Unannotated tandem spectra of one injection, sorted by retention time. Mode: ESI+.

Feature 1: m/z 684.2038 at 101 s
strong (>30%): 428.9280 340.9662
medium (5-30%): 355.0489
weak (<5%): 666.4207 411.2437 295.1821 266.9919

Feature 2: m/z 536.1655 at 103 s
strong (>30%): 518.7642 502.8013 281.0442
weak (<5%): 517.5493 298.9328 298.2887

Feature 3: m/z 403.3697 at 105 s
strong (>30%): 385.9918 385.0527 356.9207 345.1984 334.9028 322.8126 216.9883
medium (5-30%): 367.0961 315.2238 265.0532 252.8288 250.8220 239.0382 190.0116

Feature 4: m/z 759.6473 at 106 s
strong (>30%): 503.9683 430.0995 280.9545
medium (5-30%): 742.6332 701.4930 674.8088 651.7724 502.6652 428.9745 341.0947 322.3176 298.2675 282.0721
weak (<5%): 356.3105

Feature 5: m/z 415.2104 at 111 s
strong (>30%): 119.1197
medium (5-30%): 326.9360 295.0897 277.1341 133.0390 127.1563
weak (<5%): 397.2725 355.0370 279.1036

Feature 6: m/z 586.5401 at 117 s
strong (>30%): 313.1616
medium (5-30%): 568.5604 517.6813 467.5002 439.4420 425.4493 369.4229 341.2419
weak (<5%): 567.5928 551.5901 525.2208 453.2179 435.8608 383.3636

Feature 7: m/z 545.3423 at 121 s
strong (>30%): 527.2812 184.0593
medium (5-30%): 526.2766 185.1559
weak (<5%): 476.7368

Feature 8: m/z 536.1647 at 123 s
strong (>30%): 518.7391 502.8619 280.9817
weak (<5%): 517.9423 298.7982 221.1682

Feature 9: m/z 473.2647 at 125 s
strong (>30%): 455.1353 428.1336 426.9984 404.9077 323.0202
medium (5-30%): 444.7832 413.0340 401.8696 373.0887 362.9521 346.9519 288.7667 185.0539 115.8704

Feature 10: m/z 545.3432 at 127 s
strong (>30%): 527.3030 184.0587
medium (5-30%): 526.2677 185.1247
weak (<5%): 476.7191

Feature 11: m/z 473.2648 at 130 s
strong (>30%): 427.0238 404.8427 336.8073
medium (5-30%): 455.6823 455.0919 438.3604 428.2807 415.0857 353.2291 323.0493 287.0000 269.8597 258.8649
weak (<5%): 313.0909

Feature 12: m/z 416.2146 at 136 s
strong (>30%): 119.1572
medium (5-30%): 398.2059 371.0896 328.1032 296.0931 295.0908 278.1519 277.0075 127.0302
weak (<5%): 369.8858 326.9002 259.9582 134.1735 128.0773

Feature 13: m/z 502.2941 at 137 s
strong (>30%): 484.1165 361.1922
medium (5-30%): 467.4306
weak (<5%): 287.2666 269.3166 229.2246

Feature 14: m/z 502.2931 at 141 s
strong (>30%): 484.1502 361.2013
medium (5-30%): 467.3484
weak (<5%): 269.1812

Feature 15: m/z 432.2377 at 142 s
strong (>30%): 415.0851 387.1190 344.0635
medium (5-30%): 414.1694 397.3037 390.6626 385.8242 346.8469 343.1519 342.1052 316.0973 266.9640
weak (<5%): 416.1404 358.1440

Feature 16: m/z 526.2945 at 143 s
strong (>30%): 508.0975 385.1886
medium (5-30%): 491.3881
weak (<5%): 509.2907 311.2746 229.2533

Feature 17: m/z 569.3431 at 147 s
strong (>30%): 551.2557 184.0616
medium (5-30%): 550.6240 550.1067 185.1405

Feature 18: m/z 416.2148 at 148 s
strong (>30%): 120.1408 119.0850
medium (5-30%): 371.0578 296.0922 295.0344 133.1030 127.1672
weak (<5%): 398.1700 327.9179 278.0155 276.9740 248.2497 134.1413 128.1603

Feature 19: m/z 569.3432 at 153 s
strong (>30%): 551.2999 184.0572
medium (5-30%): 550.3059 185.1257

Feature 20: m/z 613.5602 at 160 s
strong (>30%): 358.0537 357.0677 355.9582
medium (5-30%): 595.6488 578.6436 452.7328 355.1519 339.2804 282.1404 281.0468 223.1107 221.0838
weak (<5%): 544.8629 359.2266

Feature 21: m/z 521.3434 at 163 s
strong (>30%): 503.2755 184.0596
medium (5-30%): 185.0482
weak (<5%): 504.9354 502.3307

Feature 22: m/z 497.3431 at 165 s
strong (>30%): 479.2780 184.0733
medium (5-30%): 185.0509

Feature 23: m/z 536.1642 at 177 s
strong (>30%): 518.7952 502.9605 281.0107
medium (5-30%): 519.3183
weak (<5%): 298.7445 298.1358 221.1560

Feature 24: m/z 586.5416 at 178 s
strong (>30%): 569.3169 518.0212 467.4655 453.3972 313.1086
medium (5-30%): 568.2756 551.1660 525.2698 518.6160 439.4743 425.1402 315.2296 249.0475 231.1230

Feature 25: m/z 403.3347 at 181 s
strong (>30%): 385.1210 334.8799
medium (5-30%): 386.2706 366.9924 359.7395 356.8261 345.0421 276.9168 267.1389 258.1356 224.8622 175.0048 127.1430
weak (<5%): 315.9091

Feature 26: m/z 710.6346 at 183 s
strong (>30%): 693.2890 577.4925 549.4353 439.2969 437.2902 411.3055
medium (5-30%): 650.1398 642.5263 570.3247 493.5928 467.4282 436.4407 425.2729 409.4485

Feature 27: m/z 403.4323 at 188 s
strong (>30%): 385.1658 358.3192 334.9204
medium (5-30%): 386.1432 368.2252 366.8703 361.3113 359.0510 344.9731 341.4088 267.8682 267.0113 190.0083 175.0408

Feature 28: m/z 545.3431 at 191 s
strong (>30%): 527.3071 526.3409 184.0904
medium (5-30%): 185.1133

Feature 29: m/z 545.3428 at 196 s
strong (>30%): 527.2646 184.0561
medium (5-30%): 526.3032 185.1258
weak (<5%): 486.1640

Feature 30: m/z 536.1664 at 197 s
strong (>30%): 518.7556 502.8051 281.0858
medium (5-30%): 298.3393
weak (<5%): 298.9658 221.0926

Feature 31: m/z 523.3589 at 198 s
strong (>30%): 505.3082 184.0918
medium (5-30%): 185.0193
weak (<5%): 504.2233 454.7225

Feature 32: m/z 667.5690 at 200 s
strong (>30%): 650.1293 599.9963 421.9977 369.3029 368.3058
medium (5-30%): 620.8173 598.7282 531.9656 527.7686 520.4615 395.4069 370.3258 349.8641 320.9556

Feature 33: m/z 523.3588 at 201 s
strong (>30%): 505.2993 184.0421
medium (5-30%): 185.0423

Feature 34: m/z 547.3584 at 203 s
strong (>30%): 529.3149 184.0416
medium (5-30%): 185.1411

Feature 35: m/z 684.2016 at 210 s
strong (>30%): 428.8998
medium (5-30%): 383.1917 355.0518 340.9486
weak (<5%): 666.3458 615.8686 445.0136 411.3549 410.2906 358.8257 267.0788 221.1850 207.0734

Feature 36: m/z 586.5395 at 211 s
strong (>30%): 518.2061
medium (5-30%): 569.1061 453.3268 439.4245 425.4894 411.4550 397.3728 341.2706 313.0777
weak (<5%): 551.2260 397.9557 387.0564 384.9098 351.4039

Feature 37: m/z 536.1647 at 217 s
strong (>30%): 518.7629 502.8640 280.9950
weak (<5%): 519.4451 517.6569 221.1817

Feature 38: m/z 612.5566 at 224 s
strong (>30%): 356.9583 356.0409 355.0575
medium (5-30%): 595.4807 594.6931 577.3849 544.4843 465.2756 341.3678 339.2754 313.2828 283.1193 269.0894 221.0884

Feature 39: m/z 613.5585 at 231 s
strong (>30%): 358.0406 356.9965 356.0507 355.0429
medium (5-30%): 596.2878 595.7451 566.8480 545.6038 544.9095 373.7694 340.2423 314.3857 313.3832 281.0094

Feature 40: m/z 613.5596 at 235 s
strong (>30%): 358.1138 356.9951 356.1147 355.2623
medium (5-30%): 596.5444 595.4857 553.9119 545.4383 544.8517 465.8761 373.9835 373.3973 340.3282 283.1743

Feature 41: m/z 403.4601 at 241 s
strong (>30%): 334.9104 328.7706 284.3291
medium (5-30%): 385.2972 361.0992 318.9084 283.2367 272.8990
weak (<5%): 336.0808 329.2727 277.0085 262.9127 258.1767 175.1252

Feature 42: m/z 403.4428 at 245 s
strong (>30%): 334.9096 328.7339 284.2871
medium (5-30%): 385.2719 360.9405 283.2407 273.0274
weak (<5%): 385.9731 359.0032 356.8893 329.3014 276.7795 190.0449 174.9921

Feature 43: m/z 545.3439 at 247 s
strong (>30%): 527.2935
medium (5-30%): 526.3746 184.0459
weak (<5%): 476.8470 408.9586 185.1121

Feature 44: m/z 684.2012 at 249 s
strong (>30%): 429.0013 340.9936
medium (5-30%): 355.0473 221.1046
weak (<5%): 666.5339 637.7481 615.7145 410.1493 384.2478 383.3375 281.1689

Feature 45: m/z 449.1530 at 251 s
strong (>30%): 236.1155
medium (5-30%): 433.1128 431.1768 403.9246 403.0861 380.8351
weak (<5%): 440.3950 439.7801 313.1974 303.0039 289.0121 245.1765 234.9557

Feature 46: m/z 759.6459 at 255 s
strong (>30%): 503.8670 429.9790 282.0919 281.0906
medium (5-30%): 742.5004 632.7617 579.8709 502.9305 429.2244 414.7688 356.1375 342.0890 340.9833 248.8658

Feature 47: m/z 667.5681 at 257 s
strong (>30%): 650.6084 645.8359 369.3768 368.2478 367.3213 365.1823
medium (5-30%): 649.2971 609.3154 599.0493 598.4606 578.4138 478.5026 413.3164 370.3750

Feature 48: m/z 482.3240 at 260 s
strong (>30%): 464.1493 341.2233
medium (5-30%): 465.1518
weak (<5%): 421.0607

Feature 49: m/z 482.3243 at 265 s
strong (>30%): 464.1017 341.2231
medium (5-30%): 465.2161
weak (<5%): 421.2122

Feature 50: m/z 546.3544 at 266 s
strong (>30%): 529.2195 528.3439 487.2008 184.1238
weak (<5%): 499.8220 478.0025

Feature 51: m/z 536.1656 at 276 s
strong (>30%): 518.7411 502.9783 280.9885
weak (<5%): 502.1833 490.0325 467.7942 298.7215

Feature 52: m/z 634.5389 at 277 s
strong (>30%): 617.5027 184.1935
medium (5-30%): 616.2716 614.7385 600.5649 599.4323 566.7253 497.9940 478.3147 337.2404
weak (<5%): 580.5465 565.8590 508.6882 354.8572

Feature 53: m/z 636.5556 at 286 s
strong (>30%): 619.4092 601.4836 339.3494 337.1663 184.1763
medium (5-30%): 618.2568 576.6736 569.0487 568.4495 567.2208 500.8238 499.9144 365.1926 269.1862

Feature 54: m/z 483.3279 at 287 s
strong (>30%): 465.1505 342.2952
medium (5-30%): 466.1728 414.8927 341.3233
weak (<5%): 436.9330 422.2571 346.8409

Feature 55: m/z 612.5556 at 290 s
strong (>30%): 356.9763 355.9568 355.0364
medium (5-30%): 595.4349 594.7358 577.5970 341.3076 339.2150 313.3268 281.1119 267.1900
weak (<5%): 544.7427 373.1191 283.0919

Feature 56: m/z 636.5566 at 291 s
strong (>30%): 619.4141 601.5132 339.1908 184.0342
medium (5-30%): 618.6797 591.2361 582.8170 568.8653 567.6731 523.2400 423.3137 365.3175 337.1639
weak (<5%): 533.1299

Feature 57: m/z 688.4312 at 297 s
strong (>30%): 620.0968 432.9937 431.0147
medium (5-30%): 671.4068 619.5948 562.1356 503.4871 432.0903 343.8642 343.0164 341.1414 299.1421 261.3128 208.0890

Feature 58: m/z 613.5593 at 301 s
strong (>30%): 476.8811 358.1339 357.0845 356.0221 355.0728
medium (5-30%): 595.4941 578.6863 544.8610 478.0031 373.8206 372.2646 341.2685 340.1588 339.2852

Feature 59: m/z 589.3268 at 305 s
strong (>30%): 571.3353 520.8462
medium (5-30%): 549.6749 543.5889 495.0459 476.7780 394.4128 385.0447 329.1372 277.3168
weak (<5%): 531.0000 503.8182 475.3636 235.0909

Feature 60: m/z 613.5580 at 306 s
strong (>30%): 476.8595 358.1625 357.1205 356.0506
medium (5-30%): 595.7794 579.5446 578.5061 545.0619 544.5471 425.4529 374.3505 355.0085 283.1678 221.0796

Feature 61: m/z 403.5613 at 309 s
strong (>30%): 334.7982 284.2773
medium (5-30%): 386.3301 385.1682 356.8988 343.1371 335.7249 328.9677 311.1846 287.2237 266.9056 215.9825 199.1365 175.1024

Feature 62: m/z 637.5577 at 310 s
strong (>30%): 620.7100 602.5447 569.1545 500.9712
medium (5-30%): 620.1341 596.3226 581.2020 569.9553 567.2277 531.3172 523.3250 520.5058 495.1995 424.0123

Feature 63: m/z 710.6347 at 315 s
strong (>30%): 439.4511 437.4069 411.3012
medium (5-30%): 693.4163 642.7153 641.8949 577.5710 549.4445 521.6299 467.5497 465.4597
weak (<5%): 696.6763 692.2965 628.0924

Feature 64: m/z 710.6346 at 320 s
strong (>30%): 439.3726 437.3597 411.3354
medium (5-30%): 693.2526 666.0889 664.1770 642.6207 641.8451 577.5020 549.3726 521.5374 467.2386 465.4461
weak (<5%): 438.4920

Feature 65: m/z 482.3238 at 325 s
strong (>30%): 464.1154 341.2181
medium (5-30%): 465.1877 424.0912
weak (<5%): 463.5062 421.2772 413.9786

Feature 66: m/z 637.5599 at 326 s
strong (>30%): 581.2661
medium (5-30%): 620.4073 602.4680 569.1119 500.9522 338.3465
weak (<5%): 569.7671 525.1825 511.0374

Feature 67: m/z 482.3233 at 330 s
strong (>30%): 464.1418 341.3132
medium (5-30%): 465.2730 424.0225
weak (<5%): 472.8126 447.3295 437.8672 421.2188 355.9014

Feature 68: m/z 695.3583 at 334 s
strong (>30%): 627.1173 421.4963 397.3730
medium (5-30%): 677.5974 671.5939 648.8297 634.9467 558.6399 477.4042 475.2308 422.3639 395.2250 184.1460
weak (<5%): 546.6364

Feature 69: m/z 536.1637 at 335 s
strong (>30%): 518.7907 502.9512 281.0723

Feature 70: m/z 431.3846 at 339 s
strong (>30%): 362.6625 343.0214 243.8139 173.1330
medium (5-30%): 413.2239 373.0653 312.2915 294.8430 228.1347 226.9306 226.1767 209.1915 175.1192 163.1799

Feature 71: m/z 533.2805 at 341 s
strong (>30%): 515.0031 464.8047 396.9056
medium (5-30%): 515.5435 489.7748 489.1738 477.3701 475.0286 433.2338 430.3261 405.0932 389.4012 375.2223 214.0506

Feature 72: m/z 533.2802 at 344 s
strong (>30%): 475.3257 464.9604
medium (5-30%): 498.3616 493.4138 486.7741 433.1389 431.2371 406.7222 404.8726 382.9553 373.2234 338.9599 241.1316 226.8529

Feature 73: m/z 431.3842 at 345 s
strong (>30%): 362.7544 243.8649 228.2657 173.1102
medium (5-30%): 373.2220 342.9148 294.9202 242.8811 227.0578 226.2307 209.2141 198.2036 175.0193 149.0693

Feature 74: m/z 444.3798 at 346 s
strong (>30%): 427.1885 399.3924 311.2715
medium (5-30%): 409.4467 398.1928 386.0990 383.4484 375.8829 371.7765 362.9666 318.7291 290.9031 282.1384 216.8694

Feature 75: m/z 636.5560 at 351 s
strong (>30%): 619.2427 601.4542
medium (5-30%): 619.7571 568.7911 365.4051 339.3381
weak (<5%): 573.6794 567.6812 509.8595 500.8586 499.6009 475.4942 461.5020 243.2273

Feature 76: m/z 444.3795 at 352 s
strong (>30%): 427.1505 376.0270
medium (5-30%): 429.3249 428.3321 426.3622 384.3228 380.7984 376.8799 342.0999 318.0040 308.1390 306.9591 235.2233 222.2697

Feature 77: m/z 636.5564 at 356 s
strong (>30%): 619.4092 601.4826
medium (5-30%): 591.2712 590.6782 583.4554 567.8622 365.4494 339.2487 337.3479
weak (<5%): 569.0484 568.5023 529.0413 505.0469 475.7363

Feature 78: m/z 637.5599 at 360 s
strong (>30%): 620.4251 602.6290 568.9114 501.0334
medium (5-30%): 618.9500 500.1352 487.1396 484.6841 451.2316 353.4203 293.3636
weak (<5%): 536.4545 415.0909 338.1818

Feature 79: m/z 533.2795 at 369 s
strong (>30%): 533.2732 464.8875
medium (5-30%): 516.2342 515.4274 433.1738
weak (<5%): 505.4070 486.9075 415.1430 407.0474 405.0907 397.1818 338.7273 278.2248 238.1818

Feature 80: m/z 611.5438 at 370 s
strong (>30%): 356.0134 354.9979
medium (5-30%): 593.5450 576.4800 371.9108 282.0903 281.0895 268.0390 267.1017
weak (<5%): 577.7641 543.5350 542.7459 371.1353 221.1386

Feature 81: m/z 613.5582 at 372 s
strong (>30%): 358.0944 357.0707 356.0306
medium (5-30%): 596.5787 595.9024 578.3891 545.9094 544.7508 476.9146 463.3395 355.0548 342.2056 339.2602 336.8296

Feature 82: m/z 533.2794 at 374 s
strong (>30%): 515.3449 514.5798 464.9259 433.1110 396.8504
medium (5-30%): 516.2281 486.8294 472.8317 469.2239 448.2258 332.9501 329.0489 316.9647 313.2711

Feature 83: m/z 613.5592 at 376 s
strong (>30%): 477.1271 358.1208 357.0346 356.1358
medium (5-30%): 595.4335 545.8898 545.1563 544.5580 373.9941 355.2143 342.3189 341.3178 314.3182 313.3724

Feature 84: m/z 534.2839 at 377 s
strong (>30%): 516.4583 515.4645 465.7339 397.9825
medium (5-30%): 499.3636 489.3636 487.9146 474.1431 466.3203 448.5455 434.4546 406.4546 256.2727 217.1818

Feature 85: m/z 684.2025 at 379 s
strong (>30%): 428.9566 341.0600
medium (5-30%): 615.7904 354.9978
weak (<5%): 666.6278 637.5939 444.8254 411.4748 384.2827 383.2642 325.2344 281.2746 267.1676 221.0528

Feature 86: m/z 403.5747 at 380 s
strong (>30%): 385.3529 357.2095 334.9388
medium (5-30%): 386.4088 344.9730 342.6782 335.9818 284.2031 276.9371 266.9250 190.0120 175.0027
weak (<5%): 385.8615 275.0427

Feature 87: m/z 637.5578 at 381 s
strong (>30%): 602.6101 569.1671
medium (5-30%): 620.5971 606.3172 584.6297 512.1171 500.9696 487.1313 453.0450 423.2396 337.1739
weak (<5%): 590.9091 552.1818

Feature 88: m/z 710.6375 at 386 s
strong (>30%): 439.3341 437.2335 411.3071
medium (5-30%): 693.1159 664.1004 642.0312 577.7436 577.2089 573.5314 549.5573 465.2743
weak (<5%): 591.5891 551.3182 521.4966

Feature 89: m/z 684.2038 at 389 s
strong (>30%): 428.9427 340.9542
medium (5-30%): 666.2719 355.1206 207.0636
weak (<5%): 616.0351 494.2900 412.4651 410.3839 409.2562 384.1219 281.0315 266.9682 221.1376

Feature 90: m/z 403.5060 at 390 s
strong (>30%): 334.7867 267.0014
medium (5-30%): 385.9848 385.0970 357.0471 328.9315 315.1738 301.0434 284.2568 276.8618 263.0509 217.0046 190.0348
weak (<5%): 245.7803

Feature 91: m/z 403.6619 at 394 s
strong (>30%): 385.2679 334.8955 267.0165 189.9509
medium (5-30%): 386.3059 356.9119 336.0204 328.9664 293.1950 284.2955 276.7843 266.0855 258.0016 201.0483

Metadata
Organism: Mus musculus
MS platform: LTQ-FT Thermo Scientific
Treatment: fed high-fat diet
Material: hepatocyte lipid droplets
Genotype: wild type
Method: TG positive mode LC-MS, LTQ ion trap
Project: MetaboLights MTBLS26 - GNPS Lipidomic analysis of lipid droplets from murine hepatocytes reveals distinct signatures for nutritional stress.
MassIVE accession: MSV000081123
